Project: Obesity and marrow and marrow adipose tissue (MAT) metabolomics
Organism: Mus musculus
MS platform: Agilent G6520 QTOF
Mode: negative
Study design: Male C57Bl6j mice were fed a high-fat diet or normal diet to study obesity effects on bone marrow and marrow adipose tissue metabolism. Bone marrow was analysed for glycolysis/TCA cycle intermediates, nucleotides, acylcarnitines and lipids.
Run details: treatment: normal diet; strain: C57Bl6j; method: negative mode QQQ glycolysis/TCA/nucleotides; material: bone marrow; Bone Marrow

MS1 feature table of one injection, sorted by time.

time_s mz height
506 810.717 1.2e3
506 1014.620 1.1e3
506 344.934 5.0e3
506 556.944 2.6e3
506 402.977 2.2e3
506 280.978 1.8e3
506 622.913 1.6e3
506 510.936 1.2e3
506 869.646 1.1e3
507 412.901 2.1e3
507 606.788 1.9e3
507 1162.537 1.4e3
507 972.613 1.2e3
507 1188.534 1.2e3
508 411.992 1.4e3
508 923.629 1.4e3
508 802.704 1.4e3
508 904.614 1.3e3
508 576.815 1.2e3
508 1072.591 1.0e3
509 540.912 2.8e3
509 1194.555 1.3e3
509 1130.570 1.2e3
509 964.657 1.1e3
509 976.611 1.1e3
509 919.622 1.1e3
509 1036.609 1.1e3
510 540.830 3.0e3
510 566.788 1.8e3
510 870.651 1.5e3
510 841.662 1.4e3
510 889.643 1.2e3
510 600.777 1.2e3
510 550.781 1.1e3
510 484.974 1.0e3
510 1081.572 1.0e3
511 516.953 5.0e3
511 263.015 3.8e3
511 428.933 2.1e3
511 494.823 1.5e3
511 600.785 1.4e3
511 298.843 1.4e3
511 810.702 1.3e3
511 470.943 1.3e3
511 946.623 1.3e3
511 534.894 1.3e3
511 1088.587 1.2e3
511 1102.560 1.2e3
511 951.605 1.2e3
511 680.866 1.1e3
511 780.682 1.1e3
512 598.866 2.0e3
512 837.661 1.5e3
512 574.822 1.4e3
512 918.637 1.4e3
512 534.817 1.1e3
513 556.849 1.6e3
513 580.903 1.4e3
513 860.687 1.3e3
513 1004.618 1.2e3
513 1110.575 1.2e3
513 542.828 1.1e3
514 788.673 2.4e3
514 876.670 1.7e3
514 842.650 1.3e3
514 510.849 1.2e3
514 668.781 1.1e3
514 1111.561 1.0e3
515 566.781 1.7e3
515 664.752 1.7e3
515 436.866 1.5e3
515 890.649 1.3e3
515 946.640 1.3e3
515 740.683 1.2e3
515 1186.549 1.2e3
516 670.761 2.3e3
516 770.711 1.7e3
516 585.345 1.5e3
516 614.751 1.5e3
516 1188.540 1.3e3
516 518.864 1.1e3
516 953.603 1.1e3
517 1046.612 3.8e3
517 789.668 1.2e3
517 971.625 1.2e3
517 1020.609 1.2e3
517 1110.555 1.2e3
517 913.642 1.2e3
517 1166.537 1.1e3
518 474.942 4.6e3
518 864.701 2.2e3
518 845.637 1.4e3
518 112.052 1.3e3
518 848.639 1.3e3
518 868.664 1.2e3
518 936.642 1.2e3
518 947.621 1.1e3
518 634.716 1.1e3
518 912.654 1.1e3
519 498.823 3.2e3
